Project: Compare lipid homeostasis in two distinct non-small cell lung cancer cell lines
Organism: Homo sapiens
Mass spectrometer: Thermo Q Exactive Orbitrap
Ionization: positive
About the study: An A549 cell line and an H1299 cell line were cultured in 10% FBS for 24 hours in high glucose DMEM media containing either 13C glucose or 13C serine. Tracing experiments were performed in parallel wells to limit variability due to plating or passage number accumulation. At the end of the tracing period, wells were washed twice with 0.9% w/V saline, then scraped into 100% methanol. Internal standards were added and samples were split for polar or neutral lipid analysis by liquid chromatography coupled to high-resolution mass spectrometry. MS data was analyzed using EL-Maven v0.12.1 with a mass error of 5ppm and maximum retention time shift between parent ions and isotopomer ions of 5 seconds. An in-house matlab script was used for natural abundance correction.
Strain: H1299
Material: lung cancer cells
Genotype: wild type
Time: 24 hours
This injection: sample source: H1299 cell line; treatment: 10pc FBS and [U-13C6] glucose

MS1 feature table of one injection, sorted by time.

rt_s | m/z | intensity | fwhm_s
1084 | 916.7955 | 3.3e5 | 13
1086 | 926.7580 | 4.7e5 | 14
1086 | 930.7716 | 4.6e5 | 12
1086 | 933.7816 | 4.2e5 | 11
1086 | 893.8292 | 3.2e5 | 38
1088 | 932.7782 | 4.3e5 | 12
1089 | 928.7647 | 3.6e5 | 14
1090 | 505.4977 | 3.5e5 | 8
1091 | 955.8343 | 3.2e5 | 57
1094 | 675.6776 | 1.3e6 | 17
1094 | 680.6331 | 8.1e5 | 18
1095 | 906.8215 | 3.9e5 | 35
1096 | 1092.8883 | 2.9e6 | 292
1096 | 1094.8903 | 1.6e6 | 292
1096 | 681.6364 | 4.0e5 | 18
1096 | 1424.3921 | 3.6e5 | 12
1096 | 1046.7721 | 3.3e5 | 8
1100 | 867.8016 | 6.7e5 | 16
1100 | 905.8182 | 7.5e5 | 34
1100 | 878.8393 | 5.6e5 | 27
1100 | 782.7232 | 5.1e5 | 19
1100 | 1213.8966 | 3.7e5 | 260
1101 | 902.8082 | 7.5e5 | 31
1101 | 675.5958 | 7.1e5 | 25
1101 | 671.6440 | 4.0e5 | 22
1101 | 678.6671 | 3.7e5 | 21
1102 | 682.6807 | 3.6e5 | 20
1102 | 881.8501 | 3.8e5 | 26
1104 | 774.7123 | 5.7e5 | 27
1106 | 870.8120 | 3.4e5 | 23
1107 | 900.8017 | 2.6e6 | 30
1107 | 903.8117 | 1.6e6 | 33
1107 | 875.8294 | 9.6e5 | 28
1107 | 872.8193 | 5.6e5 | 27
1107 | 862.7864 | 3.1e6 | 27
1107 | 879.8427 | 5.9e5 | 26
1108 | 1430.0118 | 5.4e5 | 11
1108 | 865.7963 | 2.0e6 | 26
1108 | 825.6940 | 1.6e6 | 15
1108 | 894.7548 | 1.2e6 | 14
1108 | 1078.8361 | 7.4e5 | 279
1108 | 1095.8903 | 7.2e5 | 291
1108 | 603.5346 | 5.4e5 | 13
1108 | 575.5031 | 5.2e5 | 14
1108 | 1451.9939 | 3.3e5 | 13
1109 | 873.8228 | 8.6e5 | 27
1109 | 864.7928 | 7.7e5 | 26
1109 | 871.8159 | 5.4e5 | 25
1110 | 826.6973 | 8.5e5 | 16
1113 | 844.7390 | 3.3e5 | 14
1114 | 944.7403 | 3.1e5 | 8
1122 | 873.7761 | 9.8e5 | 16
1122 | 1118.9816 | 3.6e5 | 241
1123 | 950.8176 | 4.5e5 | 54
1123 | 953.8274 | 4.1e5 | 57
1126 | 872.7728 | 1.8e6 | 17
1127 | 866.8113 | 6.7e5 | 13
1128 | 1152.8551 | 7.9e5 | 259
1130 | 1478.0101 | 4.0e5 | 13
1130 | 601.5191 | 5.7e5 | 14
1130 | 603.5351 | 5.2e5 | 14
1132 | 1456.0282 | 6.3e5 | 13
1133 | 1479.0137 | 3.4e5 | 14
1134 | 944.7405 | 6.8e5 | 8
1139 | 782.7235 | 6.8e5 | 14
1142 | 1057.8690 | 7.3e5 | 261
1142 | 829.8004 | 5.5e5 | 18
1142 | 1079.8379 | 6.0e5 | 258
1143 | 1202.3357 | 6.4e5 | 8
1143 | 1325.8685 | 3.4e5 | 27
1144 | 828.7928 | 1.2e6 | 19
1146 | 940.7812 | 6.0e5 | 9
1147 | 1323.8693 | 6.1e5 | 31
1147 | 852.7135 | 4.9e5 | 20
1147 | 857.7577 | 3.2e5 | 25
1147 | 1279.9619 | 3.2e5 | 217
1148 | 852.8016 | 3.3e6 | 24
1148 | 827.7856 | 2.8e6 | 18
1148 | 920.7704 | 7.4e5 | 19
1148 | 1325.3686 | 4.0e5 | 34
1148 | 1212.8946 | 3.6e5 | 241
1148 | 851.7100 | 8.5e5 | 21
1148 | 870.7547 | 6.7e5 | 16
1148 | 1117.9810 | 6.3e5 | 273
1148 | 833.8005 | 4.6e5 | 18
1150 | 849.8541 | 8.1e5 | 18
1150 | 1153.8572 | 7.8e5 | 246
1150 | 839.8208 | 7.4e5 | 18
1150 | 848.8506 | 6.9e5 | 17
1150 | 844.8377 | 6.1e5 | 18
1150 | 853.8669 | 5.6e5 | 18
1150 | 836.8106 | 5.4e5 | 18
1150 | 852.8633 | 4.5e5 | 17
1150 | 871.7580 | 4.4e5 | 15
1150 | 834.8039 | 4.1e5 | 18
1150 | 856.8774 | 3.8e5 | 17
1150 | 831.7360 | 3.4e5 | 15
1150 | 1278.9597 | 3.2e5 | 228
1150 | 845.8411 | 8.2e5 | 18
1152 | 843.8342 | 7.1e5 | 18
1152 | 847.8471 | 8.6e5 | 18
1152 | 837.8141 | 8.3e5 | 18
1152 | 851.8606 | 7.2e5 | 17
1152 | 835.8074 | 7.1e5 | 18
1152 | 1116.9786 | 6.6e5 | 274
1152 | 829.7257 | 5.8e5 | 17
1152 | 896.8443 | 5.3e5 | 16
1152 | 855.8738 | 4.6e5 | 18
1152 | 916.8326 | 4.4e5 | 36
1152 | 857.8806 | 3.8e5 | 17
1152 | 1238.9878 | 3.6e5 | 242
1152 | 859.8872 | 3.2e5 | 18
1153 | 898.7887 | 1.2e6 | 17
1153 | 842.8308 | 5.2e5 | 18
1156 | 895.8399 | 2.4e6 | 17
1156 | 944.7400 | 4.3e5 | 10
1156 | 901.8440 | 3.2e5 | 31
1158 | 903.8507 | 3.4e5 | 32
1158 | 1080.8372 | 3.6e5 | 235
1159 | 1237.9876 | 5.1e5 | 226
1159 | 913.8399 | 5.0e5 | 10
1159 | 912.8352 | 4.8e5 | 10
1159 | 712.6448 | 1.1e6 | 15
1159 | 887.6893 | 5.5e5 | 9
1159 | 908.8235 | 3.6e5 | 9
1159 | 907.8182 | 3.4e5 | 8
1160 | 911.8323 | 5.0e5 | 9
1160 | 910.8285 | 4.4e5 | 8
1160 | 909.8263 | 3.8e5 | 9
1161 | 918.8495 | 4.1e5 | 22
1162 | 772.6965 | 6.3e5 | 23
1162 | 612.5922 | 4.5e5 | 9
1164 | 774.7032 | 4.1e5 | 24
1164 | 773.6998 | 3.9e5 | 25
1164 | 745.6687 | 2.5e6 | 19
1164 | 748.6784 | 1.1e6 | 18
1164 | 890.8086 | 4.2e5 | 32
1166 | 747.6752 | 2.0e6 | 19
1168 | 909.8676 | 1.5e6 | 30
1168 | 891.8119 | 1.1e6 | 32
1168 | 888.8018 | 1.1e6 | 33
1168 | 940.7809 | 7.1e5 | 8
1168 | 719.5735 | 5.9e5 | 13
1168 | 749.6203 | 4.8e5 | 21
1168 | 774.6369 | 4.1e5 | 8
1169 | 928.8333 | 5.5e5 | 35
1169 | 816.7793 | 1.0e6 | 14
1169 | 540.5032 | 4.6e5 | 13
1171 | 819.7283 | 1.8e6 | 15
1172 | 910.8709 | 5.0e5 | 30
1172 | 903.7621 | 3.8e5 | 11
1172 | 902.7575 | 3.7e5 | 21
1173 | 908.8642 | 2.4e6 | 27
1173 | 812.7648 | 1.3e6 | 13
1173 | 1004.9719 | 5.1e5 | 25
1173 | 987.9147 | 4.1e5 | 26
1173 | 937.8631 | 3.9e5 | 109
1173 | 834.6991 | 4.2e5 | 15
1174 | 808.7397 | 1.2e6 | 15
1174 | 986.9115 | 5.3e5 | 26
1174 | 950.8180 | 3.3e5 | 22
1176 | 809.7432 | 6.2e5 | 16
1177 | 896.7694 | 4.0e5 | 36
1179 | 851.7896 | 3.7e5 | 15
1180 | 850.7862 | 5.9e5 | 15
1182 | 507.5139 | 3.8e5 | 9
